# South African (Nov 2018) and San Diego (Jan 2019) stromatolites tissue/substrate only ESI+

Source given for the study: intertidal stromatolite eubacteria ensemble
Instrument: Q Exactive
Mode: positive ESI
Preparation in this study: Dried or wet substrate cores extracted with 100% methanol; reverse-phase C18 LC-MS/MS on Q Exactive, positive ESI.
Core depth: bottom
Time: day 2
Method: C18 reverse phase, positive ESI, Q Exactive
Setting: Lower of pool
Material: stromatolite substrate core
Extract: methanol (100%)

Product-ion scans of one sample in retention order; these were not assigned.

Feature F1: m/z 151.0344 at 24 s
{"peak_list": [[82.0139, 16], [86.9928, 15], [87.0441, 21], [100.0243, 47], [105.0033, 21], [105.0368, 6], [110.0086, 21], [118.0349, 10], [123.0138, 3], [128.0191, 100], [133.0317, 19], [146.0298, 12]]}

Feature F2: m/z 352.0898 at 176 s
{"peak_list": [[235.9948, 7], [247.9946, 30], [265.0211, 100], [307.0317, 58]]}

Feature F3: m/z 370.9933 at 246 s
{"peak_list": [[108.9058, 3], [168.0446, 3], [169.0475, 5], [200.9349, 3], [234.0860, 14], [262.0821, 15], [289.0677, 5], [290.0769, 4], [352.9832, 5], [370.9927, 100]]}

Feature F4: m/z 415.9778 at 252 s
{"peak_list": [[168.0445, 9], [204.0802, 3], [205.0884, 3], [220.0756, 1], [232.0749, 2], [233.0835, 21], [246.9246, 3], [260.0705, 12], [261.0783, 28], [288.0656, 14], [289.0732, 5], [387.9831, 2], [397.9664, 4], [415.9776, 100]]}

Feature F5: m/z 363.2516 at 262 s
{"peak_list": [[81.0702, 6], [90.9763, 6], [91.0544, 6], [93.0699, 6], [119.0850, 6], [145.1015, 7], [238.0856, 8], [327.2343, 7], [345.2034, 22], [363.2504, 100]]}

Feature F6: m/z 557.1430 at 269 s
{"peak_list": [[254.0428, 12], [304.0963, 16], [312.0631, 17], [326.0790, 11], [398.4225, 6], [438.0977, 8], [440.8894, 5], [497.1057, 20], [498.1183, 7], [512.1748, 5], [525.1056, 13], [557.1452, 100]]}

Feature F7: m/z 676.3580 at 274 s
{"peak_list": [[106.9928, 3], [110.9046, 4], [199.0489, 4], [215.0441, 3], [227.1017, 4], [262.0951, 3], [296.1571, 4], [322.1391, 5], [340.1851, 8], [366.1615, 18], [408.1745, 4], [535.4717, 8], [598.3074, 27], [676.3557, 100]]}

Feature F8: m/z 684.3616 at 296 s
{"peak_list": [[118.9219, 2], [257.0134, 3], [263.0947, 3], [276.9802, 3], [285.1585, 7], [400.2193, 6], [418.2321, 11], [444.2138, 6], [473.2423, 11], [551.2838, 17], [606.3123, 28], [684.3620, 100]]}

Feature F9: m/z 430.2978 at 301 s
{"peak_list": [[133.0647, 100], [158.0434, 17], [251.1274, 20], [307.2950, 3], [430.2936, 71]]}

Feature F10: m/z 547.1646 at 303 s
{"peak_list": [[293.0965, 3], [301.7473, 3], [396.1283, 3], [397.1345, 10], [398.1429, 17], [425.1294, 4], [473.1650, 4], [489.1605, 3], [490.1671, 8], [491.1749, 46], [514.2856, 3], [518.1601, 8], [519.1694, 100], [547.1640, 100]]}

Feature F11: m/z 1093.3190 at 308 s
{"peak_list": [[397.1309, 5], [398.1416, 6], [425.1289, 3], [490.1653, 3], [491.1750, 18], [517.1508, 2], [518.1620, 8], [519.1699, 44], [545.1533, 3], [546.1562, 29], [547.1633, 100]]}

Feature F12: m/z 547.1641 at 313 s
{"peak_list": [[396.1262, 3], [397.1335, 10], [398.1413, 14], [425.1273, 2], [426.1321, 2], [473.1647, 2], [489.1592, 2], [490.1658, 6], [491.1750, 36], [501.1587, 2], [502.1624, 2], [518.1581, 7], [519.1694, 73], [547.1631, 100]]}

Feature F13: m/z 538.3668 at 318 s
{"peak_list": [[99.0682, 3], [140.0680, 60], [195.9967, 3], [417.2972, 100], [427.7068, 3], [435.3060, 31], [451.2812, 36], [538.3630, 41]]}

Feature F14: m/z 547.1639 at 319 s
{"peak_list": [[91.8697, 2], [396.1263, 4], [397.1321, 14], [398.1413, 16], [401.1245, 2], [412.1190, 3], [425.1251, 4], [490.1686, 7], [491.1746, 40], [502.1632, 3], [518.1603, 7], [519.0897, 2], [519.1695, 83], [547.1635, 100]]}

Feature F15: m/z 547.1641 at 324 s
{"peak_list": [[195.0018, 3], [343.2197, 2], [396.1271, 3], [397.1324, 10], [398.1422, 13], [412.1208, 3], [425.1285, 3], [473.1593, 2], [490.1658, 8], [491.1750, 38], [502.1643, 3], [518.1582, 8], [519.1694, 84], [547.1631, 100]]}

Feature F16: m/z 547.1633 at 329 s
{"peak_list": [[84.9615, 3], [108.9031, 3], [129.1372, 3], [223.1193, 3], [362.1082, 3], [397.1336, 12], [398.1438, 18], [490.1678, 9], [491.1740, 38], [518.1569, 12], [519.1692, 75], [547.1628, 100]]}

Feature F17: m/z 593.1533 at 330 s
{"peak_list": [[517.1542, 5], [518.1630, 3], [529.1542, 7], [545.1490, 17], [546.1569, 100], [547.1664, 16]]}

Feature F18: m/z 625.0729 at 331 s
{"peak_list": [[203.9782, 4], [311.7557, 5], [489.1586, 6], [490.1641, 8], [569.0860, 20], [596.0648, 12], [597.0792, 43], [625.0682, 100]]}

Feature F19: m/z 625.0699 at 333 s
{"peak_list": [[80.9479, 11], [107.1454, 5], [116.9368, 5], [258.0368, 5], [397.1344, 7], [567.1299, 10], [569.0804, 10], [597.0779, 29], [625.0652, 100]]}

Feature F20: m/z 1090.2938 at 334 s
{"peak_list": [[377.2876, 3], [489.1572, 11], [490.1617, 14], [500.1502, 4], [517.1512, 12], [518.1597, 9], [528.1462, 5], [529.1500, 7], [544.1403, 9], [545.1484, 82], [546.1532, 100], [627.0118, 3], [662.4128, 3], [856.7372, 3]]}

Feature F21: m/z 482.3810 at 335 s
{"peak_list": [[85.1012, 3], [89.0597, 7], [133.0856, 6], [177.1116, 3], [283.1754, 4], [379.3181, 31], [395.3132, 100], [465.3774, 2], [482.3814, 39]]}

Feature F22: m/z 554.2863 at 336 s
{"peak_list": [[244.9889, 2], [255.2589, 2], [403.6591, 2], [433.3222, 3], [437.2349, 3], [481.2627, 22], [497.2544, 2], [507.2394, 3], [525.2482, 12], [536.2778, 2], [538.8936, 2], [539.2634, 3], [546.4108, 2], [554.2874, 100]]}

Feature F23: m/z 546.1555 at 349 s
{"peak_list": [[147.8215, 2], [235.7687, 2], [400.1206, 4], [425.1260, 4], [473.5334, 2], [489.1574, 8], [490.1654, 13], [501.1584, 4], [517.1541, 18], [518.1595, 22], [529.1494, 5], [546.1559, 100]]}

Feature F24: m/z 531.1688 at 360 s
{"peak_list": [[380.1335, 2], [381.1384, 5], [382.1441, 5], [396.1248, 2], [397.1343, 3], [398.1399, 5], [409.1303, 2], [473.1604, 3], [474.1712, 7], [475.1800, 32], [486.1705, 3], [502.1616, 14], [503.1747, 73], [531.1677, 100]]}

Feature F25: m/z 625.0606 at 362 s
{"peak_list": [[211.8271, 4], [215.2718, 4], [311.9727, 4], [488.1456, 5], [515.1399, 7], [516.1455, 6], [568.0667, 4], [569.0699, 11], [596.0568, 7], [597.0655, 16], [625.0607, 100]]}

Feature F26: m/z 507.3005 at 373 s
{"peak_list": [[97.0284, 100], [104.9679, 7], [105.0697, 2], [164.9893, 6], [194.9995, 25], [237.0102, 10], [271.8989, 2], [279.7153, 2], [307.8073, 2], [316.8050, 2], [353.2600, 3], [502.5098, 2], [507.3015, 75]]}

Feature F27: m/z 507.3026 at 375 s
{"peak_list": [[97.0284, 100], [104.9679, 5], [138.9727, 2], [164.9891, 6], [194.9996, 27], [219.0003, 4], [237.0101, 14], [507.3024, 90]]}

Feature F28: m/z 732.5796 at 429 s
{"peak_list": [[91.1085, 4], [93.0701, 4], [113.0598, 10], [119.0854, 4], [162.9666, 4], [184.0733, 11], [389.2678, 5], [490.7413, 5], [551.8182, 4], [593.4446, 5], [643.5385, 5], [645.5065, 100], [658.5378, 22], [732.5720, 46]]}

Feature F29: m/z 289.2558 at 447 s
{"peak_list": [[85.1013, 20], [85.9065, 3], [90.9767, 13], [137.0969, 2], [208.1799, 2], [220.2438, 2], [220.9334, 6], [289.2556, 100]]}

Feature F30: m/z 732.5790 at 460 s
{"peak_list": [[85.0283, 3], [86.0964, 5], [95.0854, 4], [113.0595, 4], [184.0731, 32], [185.0773, 5], [355.3867, 3], [389.2668, 3], [391.2811, 8], [410.8377, 3], [608.4485, 3], [645.5063, 100], [658.5365, 20], [732.5756, 53]]}

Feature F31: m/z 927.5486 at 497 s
{"peak_list": [[455.1722, 6], [499.1973, 4], [501.1783, 4], [529.2085, 17], [556.1960, 3], [558.2126, 7], [571.2186, 100], [588.2188, 10], [589.2305, 15], [599.2130, 3], [617.2260, 11], [631.2392, 16], [634.2252, 3], [649.2501, 52]]}

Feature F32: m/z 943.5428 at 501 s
{"peak_list": [[204.0766, 3], [208.0816, 3], [499.1967, 5], [515.1935, 4], [542.1793, 6], [574.2036, 7], [615.2095, 34], [632.2497, 14], [633.2206, 8], [640.1835, 3], [647.2352, 100], [665.2427, 15], [670.6932, 4], [708.0239, 3]]}

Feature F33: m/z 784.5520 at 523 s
{"peak_list": [[89.0162, 3], [150.9371, 3], [184.0725, 5], [186.8681, 3], [327.2516, 3], [419.0334, 3], [465.9996, 4], [608.5224, 60], [690.0403, 4], [697.5400, 12], [784.5523, 100]]}

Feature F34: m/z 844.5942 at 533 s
{"peak_list": [[140.0683, 6], [263.2947, 4], [347.2195, 75], [378.3385, 4], [387.2505, 9], [390.7620, 4], [408.1043, 4], [459.2713, 8], [618.5112, 9], [699.5172, 9], [723.5149, 100], [727.5098, 16], [755.5170, 4], [757.5229, 21]]}

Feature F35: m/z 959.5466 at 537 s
{"peak_list": [[444.2105, 24], [545.2062, 7], [563.2118, 16], [575.2079, 12], [576.2045, 26], [579.2066, 12], [589.1929, 27], [606.2161, 11], [607.2026, 68], [621.2185, 19], [639.2295, 100], [648.2312, 11], [649.2357, 28], [681.2410, 18]]}

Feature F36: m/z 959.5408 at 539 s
{"peak_list": [[444.2136, 23], [507.2249, 7], [535.2184, 7], [563.2145, 16], [575.2080, 6], [576.2064, 10], [579.2057, 9], [589.1927, 39], [607.2032, 82], [621.2187, 25], [639.2296, 100], [648.2374, 6], [649.2299, 12], [681.2411, 23]]}

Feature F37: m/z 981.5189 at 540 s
{"peak_list": [[495.1270, 4], [545.2001, 8], [567.1849, 100], [585.1953, 11], [589.1924, 22], [611.1778, 4], [621.2187, 11], [629.1827, 13], [643.1996, 6], [661.2111, 4], [671.0858, 4], [671.1957, 66], [703.2194, 24]]}

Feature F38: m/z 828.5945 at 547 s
{"peak_list": [[85.0286, 3], [113.0596, 4], [143.8306, 3], [208.9660, 2], [347.2193, 38], [369.9892, 3], [587.4288, 7], [647.7787, 3], [684.9125, 3], [685.4955, 3], [725.5234, 4], [741.5272, 100], [741.6606, 6], [828.6005, 18]]}

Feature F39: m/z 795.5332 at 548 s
{"peak_list": [[95.0860, 2], [184.0737, 2], [190.0130, 2], [210.8327, 2], [385.1020, 3], [431.6527, 2], [527.4670, 3], [634.5048, 10], [662.4969, 3], [680.5101, 15], [795.5338, 100]]}

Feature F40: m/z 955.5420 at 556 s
{"peak_list": [[513.1768, 59], [523.1564, 39], [550.1834, 3], [551.1915, 5], [555.1869, 100], [567.1855, 4], [572.1896, 46], [573.1969, 5], [595.1837, 6], [609.1984, 6], [627.2090, 80], [645.2192, 42], [677.2447, 12], [955.5402, 3]]}

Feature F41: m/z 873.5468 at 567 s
{"peak_list": [[97.1011, 6], [159.9745, 5], [251.1644, 5], [329.3841, 5], [357.0055, 5], [462.1916, 7], [490.1817, 8], [494.1769, 6], [519.2241, 27], [535.2332, 56], [563.2163, 57], [594.2560, 7], [595.2449, 100], [873.5511, 19]]}

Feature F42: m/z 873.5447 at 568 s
{"peak_list": [[462.1938, 7], [476.2021, 3], [490.1865, 8], [494.1793, 5], [519.2220, 20], [535.2323, 34], [563.2133, 45], [581.2250, 4], [593.2645, 3], [594.2473, 6], [595.2434, 100], [656.2891, 3], [679.7205, 3], [873.5409, 13]]}

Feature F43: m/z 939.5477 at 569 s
{"peak_list": [[497.1815, 16], [524.1637, 3], [556.1950, 100], [569.2028, 7], [587.2150, 2], [597.2037, 2], [629.2242, 68]]}

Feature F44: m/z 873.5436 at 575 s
{"peak_list": [[318.3778, 2], [461.2025, 3], [462.1908, 8], [476.2089, 3], [490.1824, 8], [494.1822, 4], [519.2256, 17], [534.2526, 3], [535.2335, 53], [563.2129, 46], [594.2464, 8], [595.2443, 100], [643.9070, 3], [873.5488, 13]]}

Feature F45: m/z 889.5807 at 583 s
{"peak_list": [[77.8948, 5], [94.9365, 5], [477.2298, 19], [479.2435, 20], [494.2648, 7], [496.5755, 6], [537.2506, 5], [551.2639, 100], [578.2493, 8], [581.2454, 8], [610.2764, 75], [611.2729, 33], [796.9706, 7], [889.5683, 8]]}

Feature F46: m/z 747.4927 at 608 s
{"peak_list": [[91.0388, 5], [98.9403, 4], [243.0852, 4], [247.8802, 4], [368.2264, 4], [455.7181, 3], [469.2777, 15], [497.3103, 10], [519.2922, 9], [660.5259, 22], [673.5555, 5], [674.9730, 4], [747.4948, 100]]}

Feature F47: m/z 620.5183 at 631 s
{"peak_list": [[86.1116, 1], [124.0063, 6], [252.2686, 1], [269.7615, 1], [334.2418, 14], [352.2517, 9], [475.9096, 1], [584.4712, 2], [602.4846, 3], [620.5225, 100]]}

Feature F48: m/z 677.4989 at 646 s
{"peak_list": [[102.9867, 2], [115.0865, 18], [128.0315, 9], [140.8876, 3], [244.1454, 3], [314.7558, 3], [348.2508, 5], [377.3159, 7], [435.2808, 8], [590.4742, 17], [677.5052, 100]]}

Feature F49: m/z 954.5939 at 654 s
{"peak_list": [[87.0023, 3], [286.7590, 4], [297.1619, 6], [330.7455, 4], [406.1407, 4], [529.2432, 12], [544.2304, 10], [557.2335, 9], [585.2341, 7], [617.2610, 100], [621.4199, 4], [895.5516, 13]]}

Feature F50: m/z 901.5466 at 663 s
{"peak_list": [[83.0859, 4], [92.0390, 4], [367.2390, 4], [479.2064, 4], [491.2084, 8], [521.2176, 12], [565.2443, 100], [581.2382, 10], [591.2604, 4], [607.2543, 3], [624.2582, 20], [625.2656, 68], [776.7225, 4], [901.5405, 28]]}

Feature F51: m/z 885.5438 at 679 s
{"peak_list": [[93.9294, 5], [330.8445, 6], [343.8419, 6], [452.0186, 6], [475.3109, 6], [547.2330, 100], [606.2509, 15], [607.2552, 93], [768.2413, 6]]}

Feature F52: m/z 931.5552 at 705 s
{"peak_list": [[227.0944, 5], [267.8323, 6], [312.0045, 5], [531.2384, 12], [549.2498, 9], [561.2474, 8], [577.2437, 62], [605.2391, 17], [637.2660, 100], [654.2591, 6], [655.2759, 31], [686.5648, 7], [730.5474, 6], [837.8593, 6]]}

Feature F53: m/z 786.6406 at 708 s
{"peak_list": [[113.0597, 2], [123.0915, 3], [124.0869, 100], [417.2959, 3], [699.5526, 23], [712.5854, 4]]}

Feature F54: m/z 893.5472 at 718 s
{"peak_list": [[481.1872, 9], [482.1899, 15], [510.2016, 3], [539.2415, 100], [555.2208, 6], [583.2166, 2], [614.2382, 16], [615.2410, 35], [893.5541, 7]]}

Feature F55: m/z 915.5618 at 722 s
{"peak_list": [[521.2182, 25], [531.2433, 6], [559.2336, 6], [561.2053, 7], [579.2590, 100], [581.2368, 6], [591.2617, 8], [607.2563, 12], [623.2498, 8], [637.2654, 8], [638.2725, 16], [639.2819, 90], [831.9968, 5], [915.5583, 40]]}

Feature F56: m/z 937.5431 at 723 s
{"peak_list": [[91.8643, 2], [526.1962, 12], [527.2060, 11], [537.2234, 3], [542.2283, 3], [553.2169, 3], [585.2471, 100], [661.2623, 6], [937.5443, 5]]}

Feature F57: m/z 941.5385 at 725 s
{"peak_list": [[104.1111, 6], [352.0038, 7], [422.8654, 8], [441.2195, 7], [527.2052, 100], [559.2320, 20], [581.2389, 23], [631.2175, 8], [881.5081, 12]]}

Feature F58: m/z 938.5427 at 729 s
{"peak_list": [[91.8631, 4], [513.1760, 16], [525.2131, 39], [527.0377, 4], [527.1989, 13], [555.1872, 22], [585.2502, 22], [586.2537, 33], [601.2296, 100], [628.2183, 8], [660.2438, 5], [793.1713, 5], [815.9435, 4], [879.5159, 5]]}

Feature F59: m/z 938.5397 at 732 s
{"peak_list": [[164.9814, 2], [330.8464, 2], [375.2876, 2], [469.1848, 4], [513.1799, 14], [525.2139, 34], [527.1925, 6], [555.1864, 17], [586.2069, 4], [601.2292, 100], [628.2176, 4], [660.2468, 5]]}

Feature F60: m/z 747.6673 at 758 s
{"peak_list": [[81.0688, 4], [93.0686, 2], [95.0841, 5], [97.0999, 2], [107.0840, 2], [109.1010, 3], [116.0691, 22], [121.1010, 2], [123.1166, 2], [291.2681, 4], [360.3260, 3], [406.3315, 56], [465.4046, 6], [747.6671, 100]]}

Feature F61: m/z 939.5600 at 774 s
{"peak_list": [[91.8696, 2], [526.1979, 19], [527.2078, 12], [542.2290, 4], [585.2469, 100], [629.2349, 4], [656.4324, 2], [661.2697, 10], [835.8791, 3], [907.4026, 3], [939.5468, 6]]}

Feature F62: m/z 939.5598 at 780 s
{"peak_list": [[526.1968, 14], [527.2036, 10], [553.2195, 4], [585.2470, 100], [661.2617, 8], [939.5561, 5]]}

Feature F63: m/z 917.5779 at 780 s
{"peak_list": [[465.2291, 2], [479.2066, 2], [505.2256, 6], [506.2329, 4], [521.2177, 22], [537.2495, 5], [579.2597, 100], [581.2411, 11], [597.2718, 2], [607.2556, 11], [623.2469, 6], [638.2744, 23], [639.2812, 79], [917.5755, 31]]}

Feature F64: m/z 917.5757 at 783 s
{"peak_list": [[133.9425, 5], [374.4313, 5], [479.2082, 7], [521.2166, 24], [547.2341, 6], [565.2369, 5], [579.2593, 96], [581.2399, 17], [607.2546, 14], [623.2501, 6], [638.2723, 24], [639.2812, 100], [642.5803, 5], [917.5753, 56]]}

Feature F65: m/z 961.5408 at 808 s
{"peak_list": [[148.9793, 4], [181.8766, 4], [270.2659, 4], [294.9211, 5], [539.2416, 100], [561.2236, 17], [893.5599, 13]]}

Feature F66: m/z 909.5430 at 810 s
{"peak_list": [[104.9105, 3], [124.1320, 4], [172.0821, 4], [176.0258, 4], [231.2784, 5], [294.2677, 4], [512.2219, 8], [543.4224, 4], [555.2360, 100], [555.5778, 4], [631.2475, 11], [774.4001, 4], [909.5435, 12]]}

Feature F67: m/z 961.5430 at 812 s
{"peak_list": [[301.8322, 3], [539.2419, 100], [561.2227, 12], [619.2315, 5], [893.5547, 11]]}

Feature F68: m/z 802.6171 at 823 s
{"peak_list": [[90.9767, 4], [114.0890, 6], [140.0681, 82], [144.1106, 4], [226.9505, 8], [377.3050, 6], [417.2961, 26], [459.8511, 4], [551.6317, 5], [681.5416, 100], [685.5400, 7], [715.5471, 23], [740.6155, 7], [802.6182, 42]]}

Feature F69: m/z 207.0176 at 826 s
{"peak_list": [[115.9640, 100], [116.9718, 6], [133.9746, 23], [148.0869, 3], [156.9906, 5], [165.1134, 5], [165.9910, 8], [184.0014, 12], [190.0971, 3]]}
